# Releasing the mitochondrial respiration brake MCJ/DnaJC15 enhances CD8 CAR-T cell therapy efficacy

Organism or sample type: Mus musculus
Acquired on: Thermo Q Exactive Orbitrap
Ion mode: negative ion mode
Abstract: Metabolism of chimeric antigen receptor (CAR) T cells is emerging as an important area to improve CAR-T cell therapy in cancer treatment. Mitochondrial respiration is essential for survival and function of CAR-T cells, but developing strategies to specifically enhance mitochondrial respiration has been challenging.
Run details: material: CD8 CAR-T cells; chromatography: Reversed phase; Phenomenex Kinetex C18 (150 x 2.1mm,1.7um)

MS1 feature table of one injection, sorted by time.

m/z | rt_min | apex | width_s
288.907 | 0.75 | 2.9e5 | 3
90.998 | 0.75 | 2.8e5 | 2
280.926 | 0.75 | 2.7e5 | 3
166.002 | 0.75 | 2.7e5 | 3
235.004 | 0.75 | 2.7e5 | 2
442.900 | 0.75 | 2.4e5 | 2
232.962 | 0.75 | 2.4e5 | 3
308.921 | 0.75 | 2.3e5 | 3
446.890 | 0.75 | 2.2e5 | 3
372.909 | 0.75 | 2.0e5 | 3
578.911 | 0.75 | 1.9e5 | 2
202.930 | 0.75 | 1.7e5 | 4
436.887 | 0.75 | 1.7e5 | 3
594.889 | 0.75 | 1.7e5 | 2
580.911 | 0.75 | 1.6e5 | 2
376.926 | 0.75 | 1.4e5 | 3
418.936 | 0.75 | 1.3e5 | 2
436.929 | 0.75 | 1.3e5 | 3
622.884 | 0.75 | 1.1e5 | 2
528.916 | 0.76 | 6.1e5 | 2
196.944 | 0.76 | 6.0e5 | 4
400.932 | 0.76 | 5.6e5 | 2
492.937 | 0.76 | 5.2e5 | 3
450.926 | 0.76 | 4.8e5 | 3
140.954 | 0.76 | 4.5e5 | 4
200.933 | 0.76 | 4.4e5 | 4
280.968 | 0.76 | 3.6e5 | 4
672.880 | 0.76 | 3.4e5 | 2
566.895 | 0.76 | 3.1e5 | 2
198.941 | 0.76 | 2.8e5 | 2
184.971 | 0.76 | 2.7e5 | 3
228.928 | 0.76 | 2.6e5 | 3
368.942 | 0.76 | 2.6e5 | 3
442.942 | 0.76 | 2.5e5 | 3
534.948 | 0.76 | 2.5e5 | 2
386.952 | 0.76 | 2.5e5 | 3
658.901 | 0.76 | 2.2e5 | 2
294.923 | 0.76 | 2.1e5 | 3
580.869 | 0.76 | 2.0e5 | 2
606.888 | 0.76 | 1.9e5 | 2
524.921 | 0.76 | 1.6e5 | 2
256.962 | 0.76 | 1.5e5 | 3
354.962 | 0.76 | 1.5e5 | 2
208.977 | 0.76 | 1.4e5 | 2
574.904 | 0.76 | 1.4e5 | 3
147.959 | 0.76 | 1.2e5 | 4
204.046 | 0.76 | 1.2e5 | 1
230.957 | 0.76 | 1.1e5 | 2
456.917 | 0.76 | 9.3e4 | 2
488.906 | 0.76 | 5.6e5 | 2
354.926 | 0.76 | 3.9e5 | 3
331.896 | 0.76 | 2.6e5 | 3
322.918 | 0.76 | 2.1e5 | 4
368.900 | 0.76 | 2.1e5 | 2
408.934 | 0.76 | 2.0e5 | 3
384.892 | 0.76 | 1.8e5 | 2
226.957 | 0.76 | 1.8e5 | 3
712.873 | 0.76 | 1.4e5 | 2
142.951 | 0.76 | 1.4e5 | 2
118.993 | 0.76 | 1.3e5 | 2
175.978 | 0.76 | 1.1e5 | 3
174.983 | 0.76 | 9.7e4 | 2
236.941 | 0.77 | 5.4e5 | 3
202.941 | 0.77 | 5.2e5 | 1
302.913 | 0.77 | 3.1e5 | 3
207.931 | 0.77 | 2.8e5 | 2
330.908 | 0.77 | 2.2e5 | 3
358.957 | 0.77 | 1.6e5 | 3
294.947 | 0.77 | 1.5e5 | 2
700.873 | 0.77 | 1.4e5 | 3
146.988 | 0.77 | 1.3e5 | 4
234.962 | 0.77 | 1.2e5 | 3
267.910 | 0.77 | 1.6e5 | 1
129.936 | 0.77 | 1.1e5 | 2
226.945 | 0.77 | 6.7e4 | 2
342.962 | 0.78 | 4.1e5 | 1
271.917 | 0.78 | 3.6e5 | 2
193.927 | 0.78 | 2.4e5 | 4
143.035 | 0.78 | 6.9e4 | 2
242.025 | 0.78 | 5.9e5 | 1
190.975 | 0.78 | 5.4e5 | 1
303.984 | 0.78 | 5.2e5 | 1
191.014 | 0.78 | 4.6e5 | 1
332.960 | 0.78 | 4.4e5 | 1
314.968 | 0.78 | 3.4e5 | 1
188.015 | 0.78 | 3.3e5 | 1
260.981 | 0.78 | 3.1e5 | 1
308.999 | 0.78 | 3.1e5 | 1
163.960 | 0.78 | 3.0e5 | 1
394.051 | 0.78 | 2.9e5 | 1
149.937 | 0.78 | 2.8e5 | 6
147.921 | 0.78 | 2.1e5 | 4
235.023 | 0.78 | 2.0e5 | 1
276.031 | 0.78 | 1.7e5 | 1
232.986 | 0.78 | 1.6e5 | 1
133.009 | 0.78 | 1.4e5 | 1
648.043 | 0.78 | 1.2e5 | 1
188.999 | 0.78 | 1.0e5 | 1
311.997 | 0.78 | 9.7e4 | 1
376.005 | 0.78 | 9.5e4 | 1
666.054 | 0.78 | 9.5e4 | 2
285.932 | 0.78 | 8.4e4 | 2
268.953 | 0.78 | 7.4e4 | 2
132.030 | 0.78 | 6.5e4 | 2
260.036 | 0.79 | 5.8e5 | 1
234.929 | 0.79 | 5.0e5 | 1
314.953 | 0.79 | 4.6e5 | 1
244.913 | 0.79 | 3.3e5 | 1
267.971 | 0.79 | 2.5e5 | 1
420.066 | 0.79 | 2.1e5 | 1
202.978 | 0.79 | 2.0e5 | 1
99.009 | 0.79 | 1.9e5 | 2
196.023 | 0.79 | 1.8e5 | 2
272.981 | 0.79 | 1.5e5 | 1
254.976 | 0.79 | 1.4e5 | 3
317.057 | 0.79 | 1.1e5 | 1
258.929 | 0.79 | 8.2e4 | 1
295.043 | 0.79 | 6.1e4 | 1
356.018 | 0.79 | 1.7e5 | 1
91.029 | 0.79 | 1.5e5 | 2
234.917 | 0.79 | 1.5e5 | 1
231.009 | 0.79 | 1.4e5 | 1
155.952 | 0.79 | 1.2e5 | 1
250.942 | 0.79 | 9.5e4 | 1
338.066 | 0.79 | 9.1e4 | 1
158.935 | 0.79 | 8.8e4 | 1
240.049 | 0.79 | 8.6e4 | 1
362.994 | 0.79 | 8.2e4 | 1
278.937 | 0.79 | 6.8e4 | 1
114.020 | 0.79 | 6.7e4 | 39
171.947 | 0.79 | 5.4e5 | 2
404.044 | 0.79 | 4.7e5 | 1
187.042 | 0.79 | 3.9e5 | 1
611.145 | 0.79 | 3.1e5 | 2
157.012 | 0.79 | 2.5e5 | 2
247.985 | 0.79 | 2.1e5 | 1
244.968 | 0.79 | 2.0e5 | 1
328.059 | 0.79 | 1.8e5 | 2
565.048 | 0.79 | 1.4e5 | 2
173.963 | 0.79 | 1.4e5 | 1
191.947 | 0.79 | 1.3e5 | 2
174.041 | 0.79 | 1.3e5 | 1
186.847 | 0.79 | 1.3e5 | 1
201.038 | 0.79 | 1.2e5 | 1
73.029 | 0.79 | 1.2e5 | 1
242.911 | 0.79 | 1.0e5 | 1
190.950 | 0.79 | 1.0e5 | 2
322.963 | 0.79 | 1.0e5 | 1
188.844 | 0.79 | 8.9e4 | 1
426.026 | 0.79 | 7.8e4 | 1
258.878 | 0.79 | 7.2e4 | 1
66.010 | 0.79 | 7.2e4 | 62
604.070 | 0.79 | 6.6e4 | 1
379.050 | 0.79 | 6.6e4 | 1
116.929 | 0.80 | 5.4e5 | 4
196.885 | 0.80 | 3.0e5 | 1
208.974 | 0.80 | 2.9e5 | 1
226.979 | 0.80 | 2.5e5 | 2
98.964 | 0.80 | 1.8e5 | 1
154.895 | 0.80 | 1.7e5 | 2
115.004 | 0.80 | 1.7e5 | 1
155.893 | 0.80 | 1.6e5 | 2
328.080 | 0.80 | 1.5e5 | 1
198.885 | 0.80 | 1.4e5 | 2
97.959 | 0.80 | 1.1e5 | 2
99.926 | 0.80 | 1.1e5 | 2
272.829 | 0.80 | 9.6e4 | 1
214.896 | 0.80 | 8.4e4 | 1
188.949 | 0.80 | 8.3e4 | 1
226.918 | 0.80 | 8.0e4 | 1
180.912 | 0.80 | 6.4e4 | 1
200.881 | 0.80 | 6.2e4 | 2
164.948 | 0.80 | 3.0e5 | 2
163.953 | 0.80 | 2.7e5 | 2
212.911 | 0.80 | 2.4e5 | 1
199.883 | 0.80 | 2.2e5 | 2
186.930 | 0.80 | 1.9e5 | 2
98.025 | 0.80 | 1.7e5 | 3
212.901 | 0.80 | 1.3e5 | 2
213.899 | 0.80 | 1.3e5 | 2
134.895 | 0.80 | 1.1e5 | 1
238.891 | 0.80 | 1.0e5 | 1
250.847 | 0.80 | 9.5e4 | 1
273.827 | 0.80 | 9.4e4 | 1
266.873 | 0.80 | 7.5e4 | 2
162.934 | 0.81 | 1.3e5 | 14
204.944 | 0.81 | 1.0e5 | 6
259.022 | 0.81 | 1.0e5 | 7
241.857 | 0.81 | 9.6e4 | 1
267.871 | 0.81 | 8.5e4 | 2
257.819 | 0.81 | 5.1e4 | 2
163.840 | 0.81 | 2.9e5 | 5
206.944 | 0.81 | 2.5e5 | 14
165.837 | 0.81 | 2.5e5 | 6
248.960 | 0.81 | 1.1e5 | 2
167.834 | 0.81 | 9.2e4 | 6
162.839 | 0.81 | 7.7e4 | 4
190.859 | 0.81 | 7.1e4 | 5
160.842 | 0.81 | 7.1e4 | 4
160.954 | 0.81 | 5.6e4 | 6
